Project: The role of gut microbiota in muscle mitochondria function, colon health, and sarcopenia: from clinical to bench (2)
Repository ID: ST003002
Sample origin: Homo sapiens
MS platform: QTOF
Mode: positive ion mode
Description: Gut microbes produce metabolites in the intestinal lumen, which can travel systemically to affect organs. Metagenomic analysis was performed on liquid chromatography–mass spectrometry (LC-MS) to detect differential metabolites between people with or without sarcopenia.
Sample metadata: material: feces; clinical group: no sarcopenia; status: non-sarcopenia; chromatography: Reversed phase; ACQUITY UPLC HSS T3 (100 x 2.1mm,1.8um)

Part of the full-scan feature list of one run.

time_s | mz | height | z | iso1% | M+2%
209 | 215.082 | 4.9e2 | - | - | -
209 | 269.137 | 5.6e2 | - | - | -
209 | 177.948 | 3.8e2 | - | - | -
209 | 323.147 | 3.0e2 | - | - | -
210 | 144.081 | 1.1e3 | - | - | -
210 | 318.182 | 4.5e2 | - | - | -
210 | 155.070 | 3.0e2 | - | - | -
210 | 72.081 | 2.5e2 | - | - | -
211 | 541.261 | 1.3e3 | - | - | -
211 | 322.205 | 9.7e2 | - | - | -
211 | 266.103 | 3.4e2 | - | - | -
211 | 245.186 | 8.5e2 | - | - | -
211 | 192.065 | 8.4e2 | - | - | -
211 | 265.105 | 6.7e2 | - | - | -
211 | 216.102 | 4.9e2 | - | - | -
211 | 170.117 | 4.6e2 | - | - | -
211 | 243.116 | 4.2e2 | - | - | -
212 | 245.129 | 1.3e3 | 1 | 22 | -
212 | 263.089 | 6.3e2 | - | - | -
212 | 230.013 | 3.9e2 | - | - | -
212 | 169.082 | 3.0e2 | - | - | -
212 | 213.112 | 3.5e2 | - | - | -
212 | 153.054 | 2.9e2 | - | - | -
213 | 191.107 | 1.2e3 | - | - | -
213 | 131.085 | 9.1e2 | - | - | -
213 | 149.097 | 6.6e2 | - | - | -
213 | 67.054 | 3.0e2 | - | - | -
213 | 167.106 | 1.3e3 | - | - | -
213 | 107.049 | 3.2e2 | - | - | -
213 | 239.089 | 2.9e2 | - | - | -
214 | 253.146 | 6.5e2 | - | - | -
214 | 345.142 | 5.9e2 | - | - | -
214 | 439.184 | 4.5e2 | - | - | -
214 | 153.091 | 4.2e2 | - | - | -
214 | 417.200 | 4.2e2 | - | - | -
214 | 163.112 | 4.1e2 | - | - | -
214 | 169.122 | 2.7e2 | - | - | -
214 | 169.080 | 2.7e2 | - | - | -
214 | 124.076 | 4.6e2 | - | - | -
214 | 137.097 | 3.8e2 | - | - | -
214 | 98.962 | 3.2e2 | - | - | -
215 | 207.100 | 7.3e2 | - | - | -
215 | 344.255 | 4.5e2 | - | - | -
215 | 283.113 | 5.2e2 | - | - | -
215 | 85.065 | 4.4e2 | - | - | -
215 | 271.152 | 4.3e2 | - | - | -
215 | 401.120 | 4.0e2 | - | - | -
215 | 383.204 | 3.2e2 | - | - | -
215 | 130.159 | 3.1e2 | - | - | -
215 | 257.139 | 2.7e2 | - | - | -
216 | 285.130 | 4.6e2 | - | - | -
216 | 230.085 | 3.4e2 | - | - | -
216 | 293.137 | 2.8e2 | - | - | -
216 | 394.164 | 1.1e3 | - | - | -
216 | 284.127 | 5.3e2 | - | - | -
216 | 344.207 | 4.4e2 | - | - | -
216 | 253.105 | 3.5e2 | - | - | -
216 | 111.080 | 3.5e2 | - | - | -
216 | 70.981 | 3.3e2 | - | - | -
217 | 323.194 | 7.6e2 | - | - | -
217 | 453.342 | 5.5e2 | - | - | -
217 | 195.102 | 4.7e2 | - | - | -
217 | 287.139 | 3.9e2 | - | - | -
217 | 72.081 | 3.5e2 | - | - | -
217 | 354.198 | 3.4e2 | - | - | -
217 | 332.217 | 5.0e2 | - | - | -
217 | 475.325 | 4.1e2 | - | - | -
218 | 260.186 | 1.2e3 | - | - | -
218 | 585.286 | 7.6e2 | - | - | -
218 | 301.123 | 3.2e2 | - | - | -
218 | 71.953 | 2.8e2 | - | - | -
218 | 146.117 | 2.7e2 | - | - | -
218 | 323.110 | 8.2e2 | - | - | -
218 | 91.055 | 5.8e2 | - | - | -
218 | 211.094 | 2.7e2 | - | - | -
219 | 464.336 | 4.8e2 | - | - | -
219 | 337.163 | 3.7e2 | - | - | -
219 | 243.119 | 2.7e2 | - | - | -
219 | 241.104 | 7.8e2 | - | - | -
219 | 331.200 | 6.9e2 | - | - | -
219 | 245.186 | 3.6e2 | - | - | -
219 | 357.181 | 2.9e2 | - | - | -
220 | 323.158 | 1.1e3 | - | - | -
220 | 355.115 | 9.0e2 | - | - | -
220 | 279.120 | 8.5e2 | - | - | -
220 | 332.200 | 7.3e2 | - | - | -
220 | 182.081 | 5.7e2 | - | - | -
220 | 316.190 | 5.5e2 | - | - | -
220 | 350.159 | 4.7e2 | - | - | -
220 | 272.113 | 4.4e2 | - | - | -
220 | 255.121 | 3.9e2 | - | - | -
220 | 274.163 | 3.6e2 | - | - | -
220 | 87.044 | 8.8e2 | - | - | -
220 | 345.142 | 8.3e2 | - | - | -
220 | 170.118 | 5.5e2 | - | - | -
220 | 297.109 | 3.8e2 | - | - | -
221 | 353.099 | 1.2e3 | - | - | -
221 | 433.236 | 7.1e2 | - | - | -
221 | 369.073 | 6.8e2 | - | - | -
221 | 251.126 | 6.2e2 | - | - | -
221 | 283.153 | 5.8e2 | - | - | -
221 | 159.992 | 4.1e2 | - | - | -
221 | 281.136 | 9.1e2 | - | - | -
221 | 95.049 | 6.8e2 | - | - | -
221 | 111.044 | 4.5e2 | - | - | -
221 | 318.182 | 4.4e2 | - | - | -
221 | 67.054 | 3.6e2 | - | - | -
221 | 309.131 | 3.4e2 | - | - | -
222 | 211.133 | 1.1e3 | - | - | -
222 | 93.070 | 4.3e2 | - | - | -
222 | 121.101 | 3.0e2 | - | - | -
222 | 136.922 | 2.6e2 | - | - | -
222 | 282.168 | 8.7e2 | - | - | -
222 | 193.122 | 4.2e2 | - | - | -
223 | 267.158 | 3.9e2 | - | - | -
224 | 151.075 | 3.8e2 | - | - | -
224 | 113.060 | 6.7e2 | - | - | -
224 | 69.994 | 3.8e2 | - | - | -
225 | 183.101 | 1.0e3 | - | - | -
225 | 374.253 | 6.6e2 | - | - | -
225 | 335.158 | 5.0e2 | - | - | -
225 | 337.174 | 8.6e2 | - | - | -
225 | 287.233 | 6.3e2 | - | - | -
225 | 323.147 | 4.4e2 | - | - | -
226 | 350.175 | 1.3e3 | 1 | 30 | -
226 | 99.044 | 8.6e2 | - | - | -
226 | 311.146 | 4.9e2 | - | - | -
227 | 71.050 | 3.6e2 | - | - | -
227 | 481.315 | 1.3e3 | - | - | -
227 | 445.294 | 6.4e2 | - | - | -
227 | 454.200 | 6.2e2 | - | - | -
227 | 109.065 | 5.8e2 | - | - | -
227 | 205.122 | 5.4e2 | - | - | -
227 | 151.112 | 4.9e2 | - | - | -
227 | 357.182 | 4.3e2 | - | - | -
228 | 179.107 | 9.5e2 | - | - | -
228 | 169.122 | 3.6e2 | - | - | -
228 | 226.108 | 5.9e2 | - | - | -
228 | 243.122 | 4.2e2 | - | - | -
228 | 288.179 | 3.9e2 | - | - | -
229 | 225.111 | 1.1e3 | - | - | -
229 | 221.116 | 8.9e2 | - | - | -
229 | 267.120 | 8.4e2 | - | - | -
229 | 123.081 | 5.7e2 | - | - | -
229 | 223.094 | 5.2e2 | - | - | -
229 | 248.092 | 3.7e2 | - | - | -
229 | 395.338 | 2.7e2 | - | - | -
229 | 109.101 | 5.1e2 | - | - | -
229 | 97.065 | 4.1e2 | - | - | -
229 | 89.060 | 2.7e2 | - | - | -
230 | 657.365 | 1.3e3 | - | - | -
230 | 67.054 | 4.3e2 | - | - | -
230 | 346.223 | 3.5e2 | - | - | -
230 | 165.130 | 2.7e2 | - | - | -
230 | 95.086 | 7.4e2 | - | - | -
230 | 323.185 | 5.3e2 | - | - | -
230 | 153.091 | 2.8e2 | - | - | -
230 | 323.146 | 2.7e2 | - | - | -
230 | 194.116 | 2.6e2 | - | - | -
231 | 225.148 | 7.3e2 | - | - | -
231 | 265.142 | 5.4e2 | - | - | -
231 | 172.134 | 4.7e2 | - | - | -
231 | 237.110 | 9.0e2 | - | - | -
231 | 416.263 | 8.6e2 | - | - | -
231 | 157.974 | 3.1e2 | - | - | -
231 | 111.044 | 3.0e2 | - | - | -
232 | 239.126 | 1.1e3 | - | - | -
232 | 528.297 | 5.4e2 | - | - | -
232 | 510.287 | 3.6e2 | - | - | -
232 | 107.967 | 3.3e2 | - | - | -
232 | 149.096 | 3.3e2 | - | - | -
232 | 199.094 | 2.8e2 | - | - | -
233 | 155.107 | 7.1e2 | - | - | -
233 | 182.111 | 4.6e2 | - | - | -
233 | 385.219 | 2.9e2 | - | - | -
233 | 307.099 | 2.7e2 | - | - | -
233 | 181.105 | 6.2e2 | - | - | -
233 | 262.981 | 3.7e2 | - | - | -
233 | 338.967 | 3.4e2 | - | - | -
234 | 273.063 | 8.4e2 | - | - | -
234 | 372.238 | 3.2e2 | - | - | -
234 | 259.202 | 5.1e2 | - | - | -
234 | 421.174 | 4.9e2 | - | - | -
234 | 423.189 | 4.4e2 | - | - | -
234 | 141.091 | 3.9e2 | - | - | -
235 | 399.191 | 6.4e2 | - | - | -
235 | 701.390 | 4.2e2 | - | - | -
235 | 271.143 | 1.1e3 | - | - | -
236 | 183.138 | 5.3e2 | - | - | -
236 | 107.086 | 4.5e2 | - | - | -
236 | 257.138 | 2.5e2 | - | - | -
236 | 127.075 | 5.4e2 | - | - | -
236 | 357.145 | 4.3e2 | - | - | -
236 | 94.041 | 4.2e2 | - | - | -
237 | 297.130 | 5.0e2 | - | - | -
237 | 163.112 | 3.3e2 | - | - | -
237 | 125.096 | 5.1e2 | - | - | -
237 | 113.097 | 4.2e2 | - | - | -
237 | 309.129 | 3.7e2 | - | - | -
237 | 153.091 | 3.3e2 | - | - | -
238 | 505.293 | 1.0e3 | - | - | -
238 | 528.297 | 8.3e2 | - | - | -
238 | 299.146 | 3.2e2 | - | - | -
238 | 207.138 | 3.1e2 | - | - | -
238 | 197.117 | 8.2e2 | - | - | -
238 | 79.055 | 5.2e2 | - | - | -
238 | 111.080 | 3.4e2 | - | - | -
238 | 265.105 | 2.9e2 | - | - | -
239 | 296.125 | 3.7e2 | - | - | -
239 | 358.219 | 2.5e2 | - | - | -
239 | 81.070 | 7.1e2 | - | - | -
240 | 740.461 | 9.1e2 | - | - | -
240 | 337.163 | 4.8e2 | - | - | -
240 | 502.231 | 3.9e2 | - | - | -
240 | 271.154 | 2.7e2 | - | - | -
240 | 325.081 | 1.3e3 | - | - | -
240 | 202.050 | 1.1e3 | - | - | -
240 | 307.165 | 7.1e2 | - | - | -
240 | 329.147 | 5.9e2 | - | - | -
240 | 116.070 | 5.9e2 | - | - | -
240 | 390.184 | 5.1e2 | - | - | -
240 | 323.146 | 3.1e2 | - | - | -
240 | 137.097 | 3.0e2 | - | - | -
240 | 137.060 | 2.9e2 | - | - | -
241 | 281.175 | 7.1e2 | - | - | -
241 | 70.065 | 4.4e2 | - | - | -
241 | 196.033 | 4.1e2 | - | - | -
241 | 130.159 | 3.6e2 | - | - | -
241 | 278.036 | 3.3e2 | - | - | -
241 | 223.132 | 1.0e3 | - | - | -
241 | 300.123 | 7.3e2 | - | - | -
241 | 322.104 | 4.4e2 | - | - | -
241 | 319.162 | 4.1e2 | - | - | -
241 | 270.170 | 4.0e2 | - | - | -
241 | 111.044 | 3.7e2 | - | - | -
241 | 335.147 | 2.6e2 | - | - | -
242 | 273.167 | 8.1e2 | - | - | -
242 | 297.168 | 7.3e2 | - | - | -
242 | 199.133 | 6.7e2 | - | - | -
242 | 288.181 | 4.7e2 | - | - | -
242 | 195.063 | 3.7e2 | - | - | -
242 | 210.113 | 3.6e2 | - | - | -
242 | 310.163 | 3.6e2 | - | - | -
242 | 125.025 | 2.3e2 | - | - | -
242 | 320.165 | 3.8e2 | - | - | -
242 | 353.157 | 2.4e2 | - | - | -
243 | 383.109 | 6.4e2 | - | - | -
243 | 378.154 | 5.6e2 | - | - | -
243 | 314.197 | 2.5e2 | - | - | -
243 | 107.049 | 2.8e2 | - | - | -
244 | 367.185 | 3.7e2 | - | - | -
244 | 349.118 | 6.5e2 | - | - | -
244 | 784.487 | 4.7e2 | - | - | -
244 | 285.054 | 4.6e2 | - | - | -
244 | 321.168 | 4.2e2 | - | - | -
244 | 361.119 | 3.9e2 | - | - | -
245 | 244.028 | 1.0e3 | - | - | -
245 | 176.070 | 8.7e2 | - | - | -
245 | 206.082 | 8.3e2 | - | - | -
245 | 291.112 | 7.4e2 | - | - | -
245 | 333.124 | 6.1e2 | - | - | -
245 | 275.118 | 6.1e2 | - | - | -
245 | 263.126 | 4.9e2 | - | - | -
245 | 307.108 | 4.4e2 | - | - | -
245 | 118.066 | 4.2e2 | - | - | -
245 | 134.060 | 3.8e2 | - | - | -
245 | 77.039 | 3.6e2 | - | - | -
245 | 208.060 | 3.4e2 | - | - | -
245 | 198.022 | 3.1e2 | - | - | -
246 | 136.076 | 9.2e2 | - | - | -
246 | 375.131 | 7.2e2 | - | - | -
246 | 305.149 | 5.8e2 | - | - | -
247 | 373.115 | 4.2e2 | - | - | -
247 | 107.086 | 3.0e2 | - | - | -
247 | 226.159 | 1.2e3 | - | - | -
247 | 109.101 | 8.4e2 | - | - | -
248 | 253.143 | 9.4e2 | - | - | -
248 | 227.164 | 3.9e2 | - | - | -
248 | 141.091 | 2.9e2 | - | - | -
249 | 81.033 | 4.7e2 | - | - | -
249 | 299.147 | 3.7e2 | - | - | -
249 | 253.105 | 3.6e2 | - | - | -
249 | 285.131 | 3.6e2 | - | - | -
249 | 67.054 | 2.6e2 | - | - | -
249 | 217.106 | 4.3e2 | - | - | -
249 | 163.112 | 3.4e2 | - | - | -
249 | 151.112 | 2.9e2 | - | - | -
250 | 283.152 | 3.2e2 | - | - | -
250 | 280.155 | 3.0e2 | - | - | -
250 | 195.101 | 2.8e2 | - | - | -
250 | 505.293 | 9.5e2 | - | - | -
250 | 383.204 | 3.4e2 | - | - | -
251 | 607.311 | 9.9e2 | 1 | 31 | -
251 | 102.969 | 4.7e2 | - | - | -
251 | 100.076 | 4.3e2 | - | - | -
251 | 610.393 | 3.7e2 | - | - | -
251 | 214.987 | 3.4e2 | - | - | -
251 | 239.088 | 3.0e2 | - | - | -
251 | 153.091 | 2.6e2 | - | - | -
251 | 181.123 | 1.2e3 | - | - | -
251 | 255.159 | 7.1e2 | - | - | -
251 | 293.136 | 6.9e2 | - | - | -
251 | 195.138 | 5.3e2 | - | - | -
251 | 430.331 | 4.7e2 | - | - | -
251 | 339.178 | 4.2e2 | - | - | -
251 | 229.143 | 3.6e2 | - | - | -
251 | 300.122 | 3.4e2 | - | - | -
251 | 288.180 | 3.1e2 | - | - | -
252 | 605.295 | 7.8e2 | - | - | -
252 | 303.112 | 3.3e2 | - | - | -
252 | 157.974 | 2.7e2 | - | - | -
252 | 337.162 | 5.9e2 | - | - | -
252 | 235.132 | 5.6e2 | - | - | -
252 | 445.289 | 3.8e2 | - | - | -
252 | 219.138 | 3.3e2 | - | - | -
252 | 151.075 | 3.0e2 | - | - | -
253 | 279.158 | 6.8e2 | - | - | -
253 | 369.224 | 4.1e2 | - | - | -
253 | 338.967 | 3.8e2 | - | - | -
253 | 315.098 | 3.6e2 | - | - | -
253 | 71.049 | 3.4e2 | - | - | -
253 | 319.154 | 3.3e2 | - | - | -
253 | 295.152 | 9.1e2 | - | - | -
253 | 237.148 | 6.8e2 | - | - | -
253 | 239.164 | 5.6e2 | - | - | -
253 | 267.158 | 3.9e2 | - | - | -
253 | 85.065 | 3.9e2 | - | - | -
253 | 183.099 | 3.5e2 | - | - | -
253 | 159.992 | 3.4e2 | - | - | -
253 | 121.101 | 2.6e2 | - | - | -
254 | 130.159 | 3.4e2 | - | - | -
254 | 570.225 | 3.4e2 | - | - | -
254 | 309.168 | 3.1e2 | - | - | -
255 | 510.288 | 4.9e2 | - | - | -
255 | 193.122 | 4.1e2 | - | - | -
255 | 213.148 | 3.8e2 | - | - | -
255 | 332.206 | 3.8e2 | - | - | -
255 | 210.113 | 3.5e2 | - | - | -
255 | 271.154 | 3.2e2 | - | - | -
255 | 299.102 | 6.8e2 | - | - | -
255 | 229.097 | 5.8e2 | - | - | -
255 | 572.241 | 3.5e2 | - | - | -
256 | 407.193 | 9.6e2 | - | - | -
256 | 467.302 | 4.7e2 | - | - | -
256 | 197.153 | 3.9e2 | - | - | -
256 | 269.137 | 3.2e2 | - | - | -
256 | 107.967 | 3.2e2 | - | - | -
257 | 282.102 | 6.1e2 | - | - | -
257 | 379.184 | 5.2e2 | - | - | -
257 | 266.107 | 5.2e2 | - | - | -
257 | 94.041 | 4.4e2 | - | - | -
257 | 428.315 | 9.8e2 | - | - | -
258 | 374.253 | 1.1e3 | - | - | -
258 | 175.028 | 3.9e2 | - | - | -
258 | 269.092 | 2.5e2 | - | - | -
258 | 416.300 | 4.0e2 | - | - | -
260 | 309.167 | 4.0e2 | - | - | -
260 | 263.175 | 4.9e2 | - | - | -
260 | 464.336 | 3.9e2 | - | - | -
260 | 395.197 | 3.7e2 | - | - | -
260 | 405.245 | 3.0e2 | - | - | -
261 | 283.083 | 3.5e2 | - | - | -
261 | 101.096 | 7.0e2 | - | - | -
261 | 55.055 | 6.7e2 | - | - | -
261 | 57.071 | 5.6e2 | - | - | -
262 | 201.087 | 6.9e2 | - | - | -
262 | 145.018 | 3.7e2 | - | - | -
262 | 83.086 | 6.4e2 | - | - | -
262 | 264.076 | 6.2e2 | - | - | -
262 | 245.123 | 4.6e2 | - | - | -
262 | 343.103 | 4.0e2 | - | - | -
263 | 337.174 | 1.2e3 | - | - | -
263 | 359.158 | 9.6e2 | - | - | -
263 | 182.081 | 5.5e2 | - | - | -
263 | 164.070 | 3.7e2 | - | - | -
264 | 784.508 | 6.3e2 | - | - | -
265 | 357.141 | 5.4e2 | - | - | -
266 | 335.160 | 5.4e2 | - | - | -
266 | 302.986 | 2.5e2 | - | - | -
267 | 265.098 | 5.7e2 | - | - | -
267 | 107.967 | 3.6e2 | - | - | -
267 | 141.040 | 3.0e2 | - | - | -
268 | 72.938 | 3.0e2 | - | - | -
269 | 134.091 | 5.3e2 | - | - | -
269 | 275.109 | 1.3e3 | - | - | -
269 | 163.093 | 7.9e2 | - | - | -
269 | 162.087 | 5.7e2 | - | - | -
269 | 135.098 | 4.8e2 | - | - | -
269 | 495.281 | 4.6e2 | - | - | -
269 | 258.129 | 4.4e2 | - | - | -
269 | 421.261 | 2.6e2 | - | - | -
270 | 590.367 | 1.2e3 | 1 | 33 | -
270 | 240.175 | 1.2e3 | - | - | -
270 | 282.138 | 6.7e2 | - | - | -
270 | 472.293 | 6.2e2 | - | - | -
270 | 304.120 | 5.6e2 | - | - | -
270 | 306.264 | 6.0e2 | - | - | -
270 | 722.444 | 4.4e2 | - | - | -
270 | 337.161 | 3.6e2 | - | - | -
271 | 265.141 | 1.1e3 | - | - | -
